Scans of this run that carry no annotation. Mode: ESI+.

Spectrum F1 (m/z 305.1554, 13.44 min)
87.8768 [8]  160.9671 [9]  173.8643 [10]  227.8796 [7]  248.8752 [10]  255.8659 [8]  282.9326 [7]  285.2843 [7]  290.3221 [13]  303.1333 [6]  303.1926 [7]  305.1569 [100]

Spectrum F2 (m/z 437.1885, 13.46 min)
150.9783 [5]  154.0557 [5]  183.7910 [5]  227.2010 [5]  244.8815 [5]  266.1388 [5]  270.9037 [5]  298.9137 [5]  318.7004 [5]  337.0902 [5]  342.8370 [5]  357.3526 [5]  359.8553 [7]  360.2707 [5]  365.7465 [8]  373.8837 [6]  380.1986 [7]  380.2917 [5]  383.3033 [6]  399.8068 [5]  419.8672 [5]  421.3582 [5]  422.3571 [4]  428.9740 [5]  435.2960 [5]  437.1907 [100]

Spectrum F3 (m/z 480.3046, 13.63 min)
93.0673 [6]  125.1281 [6]  138.0632 [10]  139.1035 [8]  154.9438 [6]  196.1059 [7]  209.1913 [7]  251.1574 [24]  252.1693 [8]  253.1667 [7]  265.2503 [6]  283.2639 [6]  297.7242 [10]  309.2805 [6]  321.3283 [29]  339.2869 [100]  339.8583 [9]  340.2919 [26]  391.2686 [6]  399.4327 [6]  421.3610 [7]  423.3791 [7]  443.2257 [8]  461.4219 [19]  462.4367 [6]  462.7830 [8]  477.4158 [6]  478.2986 [7]

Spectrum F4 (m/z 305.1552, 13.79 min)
149.0162 [6]  150.0311 [7]  150.0823 [6]  154.8328 [7]  157.1020 [6]  158.9610 [8]  196.9740 [6]  220.9123 [6]  232.2087 [7]  235.1417 [10]  270.7731 [7]  282.9128 [6]  283.9549 [7]  284.1394 [7]  287.1669 [7]  292.0613 [7]  302.1125 [6]  302.2820 [6]  303.2240 [7]  305.1554 [100]

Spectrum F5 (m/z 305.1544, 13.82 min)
81.0731 [4]  128.9575 [4]  163.0713 [6]  169.0792 [4]  172.8606 [5]  186.8936 [5]  196.8621 [4]  215.1140 [5]  218.9433 [4]  222.8718 [6]  234.0836 [5]  243.1313 [4]  258.0322 [4]  267.9733 [5]  271.2129 [6]  271.2578 [4]  280.8751 [8]  302.0534 [7]  303.1519 [5]  303.1925 [5]  303.2341 [6]  305.1573 [100]

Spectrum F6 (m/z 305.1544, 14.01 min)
67.9134 [7]  129.8632 [5]  168.9990 [7]  191.8703 [6]  208.8864 [6]  213.1219 [6]  221.8419 [5]  235.9050 [7]  258.8705 [7]  265.7461 [6]  280.8707 [6]  303.0781 [5]  303.1232 [6]  305.1563 [100]

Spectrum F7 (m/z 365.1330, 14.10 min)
116.9034 [5]  121.9515 [7]  135.0398 [8]  184.8910 [6]  193.9963 [5]  226.9582 [8]  239.0735 [6]  257.1888 [5]  267.8365 [6]  269.2108 [20]  289.0924 [6]  297.8858 [8]  314.2499 [6]  317.1959 [6]  327.1233 [7]  329.8793 [5]  343.8772 [6]  344.2317 [6]  347.6930 [9]  362.2191 [5]  363.1819 [6]  363.2540 [12]  365.1378 [100]

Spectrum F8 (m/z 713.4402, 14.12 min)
160.9646 [9]  174.0375 [8]  192.9138 [7]  221.1074 [6]  236.7465 [8]  280.2340 [7]  351.2500 [8]  365.1189 [7]  366.9467 [6]  403.8565 [6]  404.9572 [8]  468.1423 [9]  537.2798 [6]  551.0878 [6]  553.8152 [6]  575.4828 [5]  592.7485 [6]  607.0707 [6]  618.2933 [8]  625.6395 [8]  673.9983 [9]  674.3084 [7]  709.4528 [6]  709.4977 [7]  711.8323 [6]  711.9279 [6]  713.4470 [100]

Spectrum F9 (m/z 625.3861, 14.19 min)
118.9721 [5]  129.9837 [6]  189.9621 [5]  230.1119 [5]  244.1197 [6]  260.9021 [6]  275.2360 [5]  310.9182 [6]  337.1349 [8]  338.2211 [6]  340.1823 [5]  383.1859 [7]  398.2254 [5]  437.0345 [6]  444.9717 [6]  468.2940 [7]  511.3241 [5]  548.0096 [5]  549.8469 [6]  561.0248 [6]  593.3798 [7]  594.7770 [5]  621.0493 [5]  622.3694 [7]  623.4523 [6]  625.3940 [100]

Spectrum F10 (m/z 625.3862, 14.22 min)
104.9671 [4]  145.9874 [3]  220.1291 [4]  226.9674 [6]  260.1277 [4]  303.2345 [4]  331.1787 [4]  336.9519 [4]  337.1419 [4]  339.1842 [4]  356.2179 [7]  366.1545 [3]  371.1876 [4]  374.2115 [4]  399.2426 [3]  401.1976 [4]  407.2801 [3]  458.2906 [4]  474.1176 [4]  483.3585 [4]  527.3983 [5]  534.8935 [5]  544.4692 [4]  576.3643 [4]  579.7427 [3]  587.4744 [3]  617.3096 [5]  625.3912 [100]

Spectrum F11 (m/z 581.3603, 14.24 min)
157.0866 [5]  169.0816 [6]  182.9176 [5]  200.1025 [6]  227.1325 [8]  250.9925 [5]  251.9172 [7]  308.9617 [5]  338.1175 [5]  381.2624 [5]  392.0128 [6]  447.7750 [6]  453.7962 [5]  469.9305 [7]  494.8323 [5]  523.2275 [6]  524.6808 [5]  578.3140 [5]  581.3641 [100]

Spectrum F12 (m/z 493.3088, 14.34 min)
111.0456 [7]  199.0548 [8]  221.1074 [8]  273.6989 [6]  287.1431 [6]  287.8045 [7]  291.9284 [6]  305.0357 [6]  331.3813 [6]  353.3107 [7]  377.2822 [6]  378.7488 [7]  393.9902 [6]  420.4835 [6]  437.2335 [7]  445.3783 [6]  446.2314 [9]  453.0643 [6]  491.2048 [7]  493.3142 [100]

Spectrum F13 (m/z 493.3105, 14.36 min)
155.0703 [6]  179.9635 [9]  215.0848 [7]  230.1054 [8]  243.1220 [6]  293.9621 [6]  296.8218 [6]  296.9556 [6]  306.1420 [6]  323.3186 [6]  327.8580 [7]  350.7765 [9]  351.2910 [7]  353.3001 [7]  355.8381 [5]  359.1196 [6]  381.1774 [7]  417.4326 [6]  419.1092 [7]  423.2305 [6]  435.1965 [6]  460.2649 [7]  481.1637 [6]  481.4170 [9]  490.2611 [6]  493.3120 [100]

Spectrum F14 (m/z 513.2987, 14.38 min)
142.9871 [7]  165.0276 [8]  243.0519 [9]  257.1121 [9]  303.0698 [9]  324.0346 [7]  330.6532 [8]  343.1208 [8]  382.0520 [9]  413.2903 [7]  447.8217 [9]  452.5557 [8]  455.0488 [12]  506.4846 [5]  507.5089 [8]  510.4186 [7]  511.3273 [12]  513.2999 [100]

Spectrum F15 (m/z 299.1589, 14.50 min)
111.0770 [12]  122.0547 [12]  147.1172 [13]  162.9096 [12]  168.0997 [12]  172.1128 [17]  237.1017 [13]  240.1763 [11]  241.8789 [17]  257.2602 [16]  258.2494 [14]  260.1785 [16]  272.8431 [15]  275.2550 [12]  281.1508 [14]  283.1902 [15]  299.1604 [100]

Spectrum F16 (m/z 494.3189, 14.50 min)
91.0564 [6]  93.0653 [7]  109.1014 [9]  121.0957 [6]  123.1125 [5]  133.0831 [6]  135.1183 [8]  153.1306 [7]  168.1513 [6]  181.1615 [7]  198.0531 [5]  215.0555 [5]  215.1810 [7]  248.9974 [5]  264.9872 [7]  266.1646 [5]  289.0176 [7]  293.0957 [6]  319.6573 [5]  331.0078 [6]  353.2569 [6]  353.3029 [100]  353.9218 [7]  354.3118 [54]  378.8413 [6]  436.0103 [5]  491.3101 [5]  494.3178 [10]

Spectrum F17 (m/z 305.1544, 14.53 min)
133.1017 [9]  149.0241 [17]  156.1752 [6]  158.9709 [5]  208.1680 [6]  221.0631 [7]  239.1382 [7]  263.9130 [7]  279.7678 [5]  286.7588 [6]  302.1393 [5]  303.1614 [5]  303.2827 [6]  305.1566 [100]

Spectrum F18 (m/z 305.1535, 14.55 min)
114.0886 [7]  146.9798 [6]  149.0245 [11]  149.0526 [6]  191.0167 [7]  217.1125 [6]  237.0989 [5]  239.1475 [8]  245.0874 [7]  245.1528 [6]  280.8726 [6]  290.1730 [6]  303.1480 [6]  305.1559 [100]

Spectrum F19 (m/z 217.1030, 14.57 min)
128.1676 [4]  137.8786 [6]  172.0895 [5]  217.1043 [100]

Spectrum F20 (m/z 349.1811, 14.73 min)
119.0218 [7]  123.1103 [7]  131.8850 [8]  140.1760 [5]  151.1495 [8]  168.9162 [8]  194.0155 [6]  222.9103 [6]  248.1691 [6]  279.1421 [6]  281.9056 [7]  329.0879 [9]  346.2914 [8]  347.1363 [7]  347.1845 [6]  347.2216 [6]  349.1833 [100]

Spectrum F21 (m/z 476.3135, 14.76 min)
69.9809 [20]  119.0501 [24]  125.1066 [22]  152.0910 [22]  204.1329 [25]  213.9509 [22]  225.1388 [24]  227.1681 [24]  249.1830 [19]  321.3307 [36]  339.0079 [22]  357.1084 [19]  377.2396 [19]  419.2437 [19]  419.3374 [24]  421.3592 [46]  422.3466 [22]  433.3882 [23]  441.7649 [26]  459.2962 [19]  461.4293 [100]  462.4337 [17]  463.6959 [20]  471.5204 [20]  473.1815 [22]  473.3287 [22]  474.3598 [28]

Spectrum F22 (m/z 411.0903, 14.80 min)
103.8666 [2]  146.0641 [2]  154.1198 [2]  206.0567 [2]  208.0299 [2]  221.1782 [2]  221.7973 [2]  232.9094 [1]  250.0286 [1]  263.9870 [1]  269.1865 [1]  286.8629 [2]  292.2955 [1]  312.3262 [2]  322.6566 [2]  326.3495 [1]  328.9470 [1]  351.0334 [2]  355.1136 [2]  355.2299 [2]  362.8517 [1]  375.2163 [2]  388.6823 [2]  391.2331 [2]  391.4339 [2]  395.7299 [2]  395.8289 [1]  411.0936 [100]

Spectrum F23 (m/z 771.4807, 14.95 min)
137.9698 [7]  158.9157 [8]  217.0920 [10]  226.9505 [7]  295.1220 [7]  312.8650 [8]  352.1870 [9]  373.1378 [8]  404.2888 [7]  434.7947 [6]  504.2370 [7]  562.9489 [7]  593.8153 [8]  638.8367 [8]  655.0564 [8]  687.7717 [9]  700.3087 [8]  751.3051 [10]  769.9296 [8]  771.4892 [100]

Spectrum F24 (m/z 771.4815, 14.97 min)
183.0981 [6]  226.9517 [6]  294.9762 [6]  337.2984 [7]  362.9242 [7]  363.9292 [6]  413.2093 [7]  430.9462 [7]  475.1139 [8]  476.4076 [7]  492.3033 [7]  498.8074 [8]  498.8921 [5]  501.1840 [6]  525.4564 [7]  566.8853 [6]  621.8364 [8]  678.7368 [6]  681.8073 [9]  685.2781 [7]  685.3824 [4]  762.0239 [8]  765.1259 [10]  768.5154 [7]  771.4830 [100]

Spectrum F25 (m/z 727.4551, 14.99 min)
139.9145 [6]  158.9582 [5]  218.2664 [6]  226.9520 [5]  257.1120 [6]  265.0067 [5]  297.2401 [5]  307.8611 [6]  321.2424 [7]  352.1539 [8]  375.1932 [7]  425.2677 [5]  455.2652 [6]  456.8464 [6]  469.7281 [6]  492.9969 [5]  514.4374 [6]  527.2236 [7]  537.7410 [6]  556.3047 [5]  557.4649 [5]  592.8208 [6]  610.5227 [5]  653.5843 [6]  653.6962 [8]  657.2683 [6]  722.9788 [5]  727.4623 [100]

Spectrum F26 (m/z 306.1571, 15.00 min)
108.0585 [22]  118.9501 [28]  142.1150 [26]  149.0226 [61]  167.0305 [20]  207.0551 [24]  264.0291 [22]  266.8795 [29]  268.2078 [25]  300.9266 [21]  304.2995 [48]  306.1574 [100]

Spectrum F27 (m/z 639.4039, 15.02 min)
133.0694 [11]  158.9632 [14]  174.0873 [7]  216.0871 [8]  226.9520 [7]  239.1133 [9]  261.1747 [10]  272.0876 [9]  272.1598 [10]  276.1275 [8]  283.2606 [7]  287.1866 [7]  301.1407 [9]  303.1542 [8]  365.1300 [8]  367.1943 [9]  396.2132 [9]  405.0611 [7]  471.0360 [10]  507.1278 [8]  516.8101 [7]  528.8152 [9]  571.4949 [11]  579.1954 [7]  606.0753 [7]  625.3704 [8]  636.3884 [12]  639.4070 [100]

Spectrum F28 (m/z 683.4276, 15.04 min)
158.9681 [5]  226.9564 [5]  260.1238 [5]  284.9983 [5]  331.1693 [5]  337.1301 [5]  375.2046 [6]  392.3947 [6]  421.2335 [4]  441.2874 [4]  455.3202 [5]  485.4380 [5]  487.4968 [4]  532.3588 [5]  548.9399 [4]  567.7703 [6]  570.5100 [4]  597.0877 [5]  597.3117 [5]  614.8478 [5]  645.4325 [4]  665.1187 [4]  679.5377 [4]  681.4432 [4]  683.4297 [100]

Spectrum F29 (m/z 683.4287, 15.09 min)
115.0963 [3]  158.9629 [2]  211.0900 [2]  211.1748 [2]  216.9189 [2]  226.9521 [2]  243.1235 [3]  247.1418 [2]  248.1441 [2]  256.9686 [2]  317.1746 [2]  347.8897 [2]  351.1306 [2]  421.3573 [2]  431.9432 [2]  439.1750 [3]  459.3413 [2]  497.3243 [2]  518.2639 [2]  563.5675 [2]  592.9278 [2]  617.3731 [2]  630.2980 [2]  631.3028 [2]  679.3933 [2]  679.9434 [2]  681.4285 [2]  683.4329 [100]

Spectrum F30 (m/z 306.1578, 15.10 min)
105.9460 [19]  143.1895 [25]  149.0227 [100]  150.0163 [30]  153.0987 [25]  190.0605 [22]  190.8763 [20]  201.9406 [23]  211.8657 [24]  215.0440 [19]  226.8982 [19]  243.0227 [31]  262.3245 [19]  280.0042 [26]  304.2158 [23]  304.2991 [22]

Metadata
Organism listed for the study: Microbial and fungal isolates from lichen
MS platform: maXis
Run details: material: agar culture extract
Project: Lichen isolates
